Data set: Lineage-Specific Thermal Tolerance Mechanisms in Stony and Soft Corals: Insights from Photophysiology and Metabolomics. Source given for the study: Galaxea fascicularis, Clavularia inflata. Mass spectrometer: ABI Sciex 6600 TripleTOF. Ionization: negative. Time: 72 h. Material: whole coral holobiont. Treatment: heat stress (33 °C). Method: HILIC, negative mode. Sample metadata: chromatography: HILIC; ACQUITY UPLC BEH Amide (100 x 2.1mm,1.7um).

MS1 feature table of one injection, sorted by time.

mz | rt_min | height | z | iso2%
353.2019 | 0.48 | 2.5e4 | - | -
311.7833 | 0.48 | 1.4e4 | - | -
226.8296 | 0.48 | 8.3e3 | - | -
349.8730 | 0.48 | 6.5e3 | - | -
199.8808 | 0.48 | 6.4e3 | - | -
195.0692 | 0.48 | 6.1e3 | - | -
271.8431 | 0.48 | 6.0e3 | - | -
475.0770 | 0.49 | 7.9e3 | - | -
299.8743 | 0.49 | 7.0e3 | - | -
406.1475 | 0.49 | 6.3e3 | - | -
254.8168 | 0.49 | 5.7e3 | - | -
495.2792 | 0.49 | 4.4e3 | - | -
424.1751 | 0.49 | 4.4e3 | - | -
469.2834 | 0.49 | 4.4e3 | - | -
659.3942 | 0.49 | 3.5e3 | - | -
277.1471 | 0.49 | 3.5e3 | - | -
397.2254 | 0.50 | 1.9e4 | 1 | -
269.1316 | 0.50 | 1.7e4 | - | -
438.8054 | 0.50 | 4.9e3 | - | -
275.0225 | 0.51 | 2.6e4 | - | -
481.2974 | 0.51 | 2.4e4 | 1 | -
441.2500 | 0.51 | 2.2e4 | - | -
299.0799 | 0.51 | 2.1e4 | - | -
426.7124 | 0.51 | 1.7e4 | - | -
424.7151 | 0.51 | 1.7e4 | - | -
279.1264 | 0.51 | 1.3e4 | - | -
396.1450 | 0.51 | 1.3e4 | - | -
319.0483 | 0.51 | 1.2e4 | - | -
681.4201 | 0.51 | 1.1e4 | - | -
319.9414 | 0.51 | 1.0e4 | - | -
285.0641 | 0.51 | 7.8e3 | - | -
601.3901 | 0.51 | 6.3e3 | - | -
797.6053 | 0.53 | 3.6e4 | 1 | -
653.5314 | 0.53 | 3.0e4 | - | -
643.4095 | 0.53 | 2.7e4 | - | -
236.9922 | 0.53 | 2.4e4 | - | -
503.1941 | 0.53 | 1.9e4 | - | -
182.9293 | 0.53 | 1.8e4 | - | -
263.0228 | 0.53 | 1.5e4 | - | -
201.9232 | 0.53 | 1.4e4 | - | -
655.5489 | 0.53 | 1.3e4 | - | -
601.4475 | 0.53 | 1.1e4 | - | -
221.0121 | 0.53 | 1.1e4 | - | -
346.7732 | 0.53 | 8.2e3 | - | -
383.1376 | 0.53 | 7.3e3 | - | -
505.2045 | 0.53 | 5.9e3 | - | -
157.1233 | 0.53 | 5.1e3 | - | -
1077.5372 | 0.54 | 3.1e4 | - | -
225.9265 | 0.54 | 2.3e4 | - | -
1081.5561 | 0.54 | 1.7e4 | - | -
219.9766 | 0.54 | 6.4e3 | - | -
1167.7009 | 0.55 | 3.5e4 | 1 | -
808.5851 | 0.55 | 3.2e4 | - | -
1033.5494 | 0.56 | 3.3e4 | - | -
924.5241 | 0.56 | 2.6e4 | 1 | -
1000.5293 | 0.56 | 2.1e4 | - | -
934.5348 | 0.56 | 2.1e4 | 1 | -
359.0139 | 0.56 | 1.4e4 | - | -
239.0950 | 0.57 | 3.1e4 | - | -
715.4750 | 0.57 | 2.4e4 | - | -
1015.5480 | 0.57 | 2.4e4 | - | -
722.5372 | 0.57 | 2.2e4 | - | -
655.4279 | 0.57 | 2.0e4 | - | -
203.0233 | 0.57 | 1.1e4 | - | -
636.4352 | 0.58 | 3.1e4 | - | -
782.5645 | 0.58 | 2.4e4 | - | -
223.1330 | 0.58 | 1.6e4 | - | -
573.4170 | 0.58 | 1.5e4 | - | -
830.6011 | 0.59 | 3.1e4 | - | -
519.1910 | 0.59 | 2.9e4 | - | -
598.4072 | 0.59 | 2.4e4 | - | -
274.0387 | 0.59 | 9.9e3 | - | -
369.1728 | 0.60 | 2.8e4 | - | -
663.4766 | 0.61 | 3.4e4 | - | -
330.2166 | 0.63 | 3.5e4 | - | -
293.1759 | 0.63 | 3.3e4 | - | -
299.2012 | 0.63 | 2.9e4 | - | -
619.3720 | 0.63 | 2.9e4 | - | -
788.5267 | 0.63 | 2.9e4 | - | -
774.5350 | 0.63 | 2.9e4 | - | -
754.5011 | 0.63 | 2.8e4 | - | -
605.2741 | 0.63 | 2.7e4 | - | -
237.1127 | 0.63 | 2.4e4 | - | -
881.5375 | 0.63 | 2.1e4 | - | -
221.1172 | 0.65 | 1.1e4 | - | -
833.5728 | 0.66 | 3.3e4 | - | -
481.2550 | 0.66 | 3.1e4 | 1 | -
309.2053 | 0.66 | 2.7e4 | - | -
359.0128 | 0.66 | 2.3e4 | - | -
305.1753 | 0.66 | 1.7e4 | - | -
845.5093 | 0.66 | 1.5e4 | - | -
597.3228 | 0.66 | 1.5e4 | 1 | -
862.6082 | 0.66 | 1.4e4 | - | -
811.6452 | 0.66 | 1.2e4 | - | -
892.6024 | 0.66 | 1.2e4 | 1 | -
374.9908 | 0.66 | 1.1e4 | - | -
551.3393 | 0.66 | 1.1e4 | - | -
343.0355 | 0.66 | 1.0e4 | - | -
389.1928 | 0.66 | 1.0e4 | - | -
880.6352 | 0.66 | 9.8e3 | - | -
174.9921 | 0.66 | 9.4e3 | - | -
253.0929 | 0.66 | 9.3e3 | - | -
392.2124 | 0.66 | 7.7e3 | - | -
415.1939 | 0.66 | 7.3e3 | - | -
235.1336 | 0.66 | 6.7e3 | - | -
661.3521 | 0.66 | 4.9e3 | - | -
171.1381 | 0.66 | 4.4e3 | - | -
846.6106 | 0.67 | 3.0e4 | 1 | 30
1020.5550 | 0.67 | 2.3e4 | 1 | -
535.3015 | 0.67 | 2.0e4 | 1 | 51
671.5109 | 0.67 | 1.9e4 | 1 | -
521.2853 | 0.67 | 1.7e4 | - | -
1016.5616 | 0.67 | 1.2e4 | - | -
311.1848 | 0.67 | 1.1e4 | - | -
873.6368 | 0.67 | 1.1e4 | 1 | -
968.6001 | 0.67 | 1.1e4 | - | -
280.2624 | 0.67 | 9.7e3 | - | -
321.1693 | 0.67 | 7.7e3 | - | -
989.5457 | 0.67 | 7.1e3 | - | -
822.5780 | 0.67 | 6.9e3 | - | -
390.2928 | 0.67 | 4.9e3 | - | -
418.3229 | 0.67 | 4.6e3 | - | -
730.4622 | 0.67 | 4.3e3 | - | -
461.2873 | 0.67 | 3.9e3 | - | -
866.5848 | 0.68 | 3.5e4 | 1 | -
992.5613 | 0.68 | 2.9e4 | - | -
817.5709 | 0.68 | 2.4e4 | - | -
838.5577 | 0.68 | 2.2e4 | 1 | -
795.5604 | 0.68 | 1.4e4 | - | -
894.6151 | 0.68 | 1.3e4 | 1 | -
483.2700 | 0.68 | 1.2e4 | - | -
805.5505 | 0.68 | 1.1e4 | - | -
292.1215 | 0.68 | 9.1e3 | - | -
655.4786 | 0.68 | 6.9e3 | - | -
576.2932 | 0.68 | 5.9e3 | - | -
559.2982 | 0.68 | 5.2e3 | - | -
857.6095 | 0.69 | 3.6e4 | - | -
818.5824 | 0.69 | 3.5e4 | 1 | 31
896.6330 | 0.69 | 3.0e4 | - | -
782.6104 | 0.69 | 3.0e4 | 1 | 14
726.5429 | 0.69 | 2.9e4 | 1 | -
778.5699 | 0.69 | 2.8e4 | 1 | -
810.6399 | 0.69 | 2.8e4 | - | -
767.4952 | 0.69 | 2.7e4 | - | -
798.5579 | 0.69 | 2.6e4 | 1 | 106
780.5833 | 0.69 | 2.5e4 | - | -
838.5660 | 0.69 | 2.4e4 | 1 | -
808.6254 | 0.69 | 1.8e4 | - | -
794.5550 | 0.69 | 1.7e4 | - | -
789.5416 | 0.69 | 1.7e4 | - | -
737.5295 | 0.69 | 1.6e4 | - | -
796.6250 | 0.69 | 1.6e4 | 1 | -
953.5514 | 0.69 | 1.3e4 | 1 | 95
1043.5465 | 0.69 | 1.2e4 | 1 | -
762.5220 | 0.69 | 1.1e4 | - | -
775.5293 | 0.69 | 9.7e3 | - | -
806.5682 | 0.69 | 9.2e3 | 1 | -
970.5893 | 0.69 | 8.8e3 | - | -
911.5777 | 0.69 | 8.2e3 | - | -
755.5771 | 0.69 | 7.6e3 | - | -
898.6405 | 0.69 | 6.1e3 | - | -
713.5357 | 0.69 | 5.8e3 | - | -
886.6198 | 0.69 | 5.6e3 | - | -
787.5233 | 0.69 | 5.6e3 | - | -
807.4876 | 0.69 | 5.5e3 | - | -
906.5853 | 0.69 | 4.6e3 | - | -
397.1891 | 0.69 | 4.2e3 | - | -
597.4800 | 0.69 | 4.2e3 | - | -
534.4856 | 0.69 | 4.0e3 | - | -
790.5460 | 0.70 | 2.4e4 | - | -
786.5448 | 0.70 | 1.9e4 | - | -
871.6238 | 0.70 | 1.4e4 | - | -
513.2986 | 0.70 | 1.1e4 | - | -
910.6098 | 0.70 | 8.4e3 | - | -
809.5761 | 0.70 | 6.3e3 | - | -
491.3168 | 0.70 | 5.6e3 | - | -
225.0246 | 0.70 | 4.6e3 | - | -
219.1745 | 0.70 | 3.2e3 | - | -
951.5534 | 0.71 | 3.2e4 | - | -
815.5429 | 0.71 | 3.0e4 | - | -
993.5510 | 0.71 | 2.4e4 | - | -
909.5561 | 0.71 | 1.0e4 | 1 | -
929.5220 | 0.71 | 7.2e3 | 1 | -
327.1614 | 0.71 | 6.5e3 | - | -
236.9913 | 0.71 | 6.1e3 | - | -
277.1211 | 0.71 | 5.8e3 | - | -
489.2989 | 0.71 | 4.5e3 | - | -
621.2670 | 0.71 | 4.3e3 | - | -
1022.8102 | 0.71 | 4.2e3 | - | -
1020.7926 | 0.71 | 3.0e3 | - | -
804.5993 | 0.72 | 3.4e4 | 1 | -
140.9679 | 0.72 | 3.0e4 | - | -
463.3540 | 0.72 | 2.1e4 | 1 | -
997.5516 | 0.72 | 1.6e4 | 1 | -
967.5186 | 0.72 | 1.5e4 | 1 | -
712.5335 | 0.72 | 1.2e4 | - | -
285.0452 | 0.72 | 6.5e3 | - | -
465.3691 | 0.72 | 5.5e3 | - | -
274.0381 | 0.72 | 5.2e3 | - | -
525.2698 | 0.72 | 4.5e3 | - | -
153.0186 | 0.72 | 3.7e3 | - | -
289.0847 | 0.72 | 3.5e3 | - | -
667.2018 | 0.74 | 3.2e4 | 1 | 32
467.3868 | 0.74 | 3.0e4 | 1 | -
439.3548 | 0.74 | 2.9e4 | 1 | -
435.3241 | 0.74 | 1.7e4 | 1 | -
437.3387 | 0.74 | 1.6e4 | 1 | -
644.4877 | 0.74 | 1.4e4 | 1 | -
767.5152 | 0.74 | 1.3e4 | - | -
185.0448 | 0.74 | 1.0e4 | - | -
313.1463 | 0.74 | 8.4e3 | - | -
250.1441 | 0.74 | 6.1e3 | - | -
968.5132 | 0.74 | 5.6e3 | - | -
523.2532 | 0.74 | 5.1e3 | - | -
657.2449 | 0.74 | 3.8e3 | - | -
203.0551 | 0.74 | 3.7e3 | - | -
994.5380 | 0.75 | 2.4e4 | 1 | 23
1098.8358 | 0.75 | 1.4e4 | 1 | -
803.5537 | 0.75 | 1.1e4 | - | -
230.9960 | 0.75 | 8.6e3 | - | -
242.0493 | 0.75 | 4.5e3 | - | -
144.0406 | 0.75 | 4.4e3 | - | -
233.1536 | 0.75 | 4.4e3 | - | -
273.0274 | 0.75 | 4.2e3 | - | -
162.0495 | 0.75 | 3.7e3 | - | -
223.0276 | 0.75 | 3.6e3 | - | -
1048.8226 | 0.75 | 3.5e3 | - | -
353.2342 | 0.75 | 3.1e3 | - | -
489.2528 | 0.76 | 1.0e4 | - | -
856.5077 | 0.76 | 9.7e3 | - | -
483.1148 | 0.76 | 8.1e3 | - | -
1096.8251 | 0.76 | 6.5e3 | 1 | -
114.9356 | 0.76 | 6.4e3 | - | -
970.5331 | 0.76 | 6.0e3 | 1 | -
222.9911 | 0.76 | 5.1e3 | - | -
99.9253 | 0.76 | 4.9e3 | - | -
558.2916 | 0.76 | 4.7e3 | - | -
121.0291 | 0.76 | 4.6e3 | - | -
138.0190 | 0.76 | 4.5e3 | - | -
254.9640 | 0.76 | 3.9e3 | - | -
239.0558 | 0.76 | 3.8e3 | - | -
1126.8665 | 0.76 | 3.5e3 | - | -
843.5612 | 0.77 | 3.1e4 | - | -
841.5474 | 0.77 | 3.0e4 | - | -
116.9286 | 0.77 | 2.1e4 | - | -
357.2788 | 0.77 | 1.7e4 | - | -
473.2717 | 0.77 | 1.5e4 | 1 | -
359.2934 | 0.77 | 1.5e4 | - | -
449.2870 | 0.77 | 6.4e3 | - | -
670.2036 | 0.77 | 3.7e3 | - | -
699.3518 | 0.77 | 3.4e3 | - | -
330.2152 | 0.78 | 2.4e4 | - | -
493.3143 | 0.78 | 2.1e4 | 1 | -
659.4870 | 0.78 | 1.8e4 | - | -
685.5136 | 0.78 | 1.7e4 | - | -
335.2910 | 0.78 | 1.6e4 | - | -
337.3094 | 0.78 | 1.6e4 | - | -
355.2627 | 0.78 | 1.2e4 | - | -
171.0110 | 0.78 | 1.2e4 | - | -
416.2393 | 0.78 | 1.2e4 | - | -
287.2724 | 0.78 | 1.0e4 | - | -
284.9912 | 0.78 | 5.7e3 | - | -
446.1949 | 0.78 | 3.2e3 | - | -
385.2343 | 0.79 | 2.5e4 | 1 | -
635.5022 | 0.79 | 2.2e4 | - | -
661.4926 | 0.79 | 1.0e4 | - | -
220.8762 | 0.79 | 8.5e3 | - | -
311.2940 | 0.80 | 3.6e4 | - | -
607.4691 | 0.80 | 2.8e4 | - | -
388.2077 | 0.80 | 1.6e4 | - | -
205.1950 | 0.80 | 1.6e4 | - | -
362.1337 | 0.80 | 1.4e4 | - | -
1071.8135 | 0.80 | 8.6e3 | 1 | -
261.0066 | 0.80 | 6.9e3 | - | -
492.2959 | 0.80 | 6.5e3 | - | -
421.2548 | 0.80 | 5.2e3 | - | -
467.2980 | 0.80 | 4.7e3 | - | -
653.4561 | 0.81 | 3.2e4 | - | -
605.4507 | 0.81 | 2.5e4 | 1 | -
465.2817 | 0.81 | 2.4e4 | 1 | -
297.1366 | 0.81 | 2.3e4 | - | -
321.2418 | 0.81 | 2.1e4 | - | -
627.4351 | 0.81 | 1.9e4 | 1 | -
300.2646 | 0.81 | 1.7e4 | - | -
655.4649 | 0.81 | 1.5e4 | - | -
656.4573 | 0.81 | 1.3e4 | - | -
1068.7958 | 0.81 | 1.0e4 | - | -
609.4849 | 0.81 | 8.9e3 | - | -
432.2502 | 0.82 | 3.3e4 | - | -
383.1567 | 0.82 | 2.9e4 | - | -
460.2820 | 0.82 | 2.7e4 | 1 | -
579.4386 | 0.82 | 1.9e4 | - | -
686.4964 | 0.82 | 1.8e4 | 1 | -
507.2895 | 0.82 | 1.6e4 | - | -
837.5130 | 0.82 | 1.5e4 | 1 | -
170.0454 | 0.82 | 1.1e4 | - | -
951.5762 | 0.82 | 9.0e3 | - | -
254.0665 | 0.82 | 8.2e3 | - | -
787.4971 | 0.82 | 7.5e3 | - | -
199.0610 | 0.82 | 6.2e3 | - | -
226.0274 | 0.82 | 3.8e3 | - | -
254.4269 | 0.83 | 3.5e4 | - | -
1097.7258 | 0.83 | 3.4e4 | 1 | -
252.4176 | 0.83 | 3.1e4 | - | -
415.2684 | 0.83 | 2.7e4 | - | -
537.3013 | 0.83 | 2.6e4 | - | -
1099.7401 | 0.83 | 2.5e4 | 1 | 66
397.2497 | 0.83 | 2.1e4 | - | -
686.5048 | 0.83 | 1.8e4 | 1 | -
1095.7127 | 0.83 | 1.7e4 | - | -
399.2757 | 0.83 | 1.3e4 | - | -
1073.7277 | 0.84 | 3.4e4 | - | -
373.2586 | 0.84 | 3.2e4 | - | -
113.0242 | 0.84 | 2.2e4 | - | -
97.0293 | 0.84 | 2.2e4 | - | -
841.5056 | 0.84 | 2.1e4 | - | -
1075.7449 | 0.84 | 2.0e4 | - | -
597.3295 | 0.84 | 1.6e4 | - | -
427.2160 | 0.84 | 1.4e4 | - | -
125.0242 | 0.84 | 1.1e4 | - | -
618.4348 | 0.84 | 9.1e3 | - | -
796.6227 | 0.84 | 2.9e3 | - | -
783.4692 | 0.85 | 2.5e4 | - | -
309.2055 | 0.85 | 2.3e4 | - | -
389.2546 | 0.85 | 1.9e4 | - | -
745.4873 | 0.85 | 1.8e4 | - | -
747.5047 | 0.85 | 1.5e4 | - | -
772.5119 | 0.85 | 1.5e4 | - | -
791.5312 | 0.85 | 1.4e4 | - | -
383.2793 | 0.85 | 1.4e4 | - | -
825.4776 | 0.85 | 1.1e4 | - | -
291.1629 | 0.85 | 1.0e4 | - | -
785.4820 | 0.85 | 9.7e3 | - | -
739.5038 | 0.85 | 6.7e3 | - | -
807.5220 | 0.86 | 3.4e4 | - | -
476.2768 | 0.86 | 3.1e4 | 1 | -
223.1701 | 0.86 | 2.4e4 | - | -
787.5569 | 0.86 | 1.8e4 | - | -
383.2066 | 0.86 | 8.6e3 | - | -
834.5711 | 0.86 | 6.1e3 | - | -
1022.5561 | 0.86 | 4.3e3 | - | -
368.2185 | 0.86 | 3.7e3 | - | -
371.1888 | 0.87 | 3.2e4 | 1 | 20
428.2456 | 0.87 | 2.7e4 | 1 | -
210.0231 | 0.87 | 2.5e4 | - | -
343.1580 | 0.87 | 2.1e4 | - | -
790.5475 | 0.87 | 1.5e4 | - | -
967.5190 | 0.87 | 1.3e4 | 1 | -
765.4793 | 0.87 | 1.0e4 | - | -
474.2617 | 0.87 | 9.5e3 | - | -
1131.7311 | 0.87 | 8.8e3 | - | -
443.2123 | 0.87 | 8.4e3 | - | -
241.0033 | 0.87 | 8.3e3 | - | -
483.2698 | 0.87 | 7.4e3 | - | -
339.1950 | 0.87 | 7.1e3 | - | -
228.0328 | 0.87 | 6.8e3 | - | -
971.5293 | 0.87 | 6.6e3 | - | -
393.2248 | 0.87 | 6.1e3 | - | -
115.0398 | 0.87 | 5.8e3 | - | -
350.2725 | 0.87 | 5.6e3 | - | -
301.0242 | 0.87 | 4.1e3 | - | -
563.2121 | 0.87 | 4.0e3 | - | -
71.0137 | 0.87 | 4.0e3 | - | -
572.2708 | 0.88 | 3.1e4 | - | -
1017.5756 | 0.88 | 3.0e4 | 1 | -
445.2495 | 0.88 | 2.9e4 | - | -
667.2040 | 0.88 | 2.8e4 | 1 | 31
931.5401 | 0.88 | 2.8e4 | - | -
991.5610 | 0.88 | 2.6e4 | 1 | 77
293.2110 | 0.88 | 2.6e4 | - | -
545.2491 | 0.88 | 2.3e4 | - | -
994.5377 | 0.88 | 2.0e4 | - | -
301.2510 | 0.88 | 2.0e4 | - | -
812.5462 | 0.88 | 1.8e4 | - | -
958.5591 | 0.88 | 1.8e4 | 1 | -
800.5387 | 0.88 | 1.7e4 | - | -
858.6011 | 0.88 | 1.7e4 | 1 | 58
574.2844 | 0.88 | 1.6e4 | 1 | -
852.6072 | 0.88 | 1.6e4 | - | -
183.1022 | 0.88 | 1.6e4 | - | -
205.0349 | 0.88 | 1.4e4 | - | -
814.5587 | 0.88 | 1.3e4 | - | -
344.1540 | 0.88 | 1.2e4 | - | -
969.5304 | 0.88 | 1.2e4 | - | -
935.5757 | 0.88 | 1.1e4 | 1 | -
997.5554 | 0.88 | 1.1e4 | - | -
197.1178 | 0.88 | 1.1e4 | - | -
778.5698 | 0.88 | 1.1e4 | - | -
844.6037 | 0.88 | 1.1e4 | - | -
375.2170 | 0.88 | 1.0e4 | - | -
868.6019 | 0.88 | 9.9e3 | 1 | -
215.0323 | 0.88 | 9.9e3 | - | -
214.0352 | 0.88 | 9.3e3 | - | -
842.5944 | 0.88 | 9.2e3 | - | -
224.0325 | 0.88 | 8.1e3 | - | -
173.0094 | 0.88 | 7.9e3 | - | -
776.5592 | 0.88 | 7.8e3 | - | -
447.2568 | 0.88 | 7.7e3 | - | -
804.5514 | 0.88 | 7.6e3 | - | -
175.0065 | 0.88 | 6.9e3 | - | -
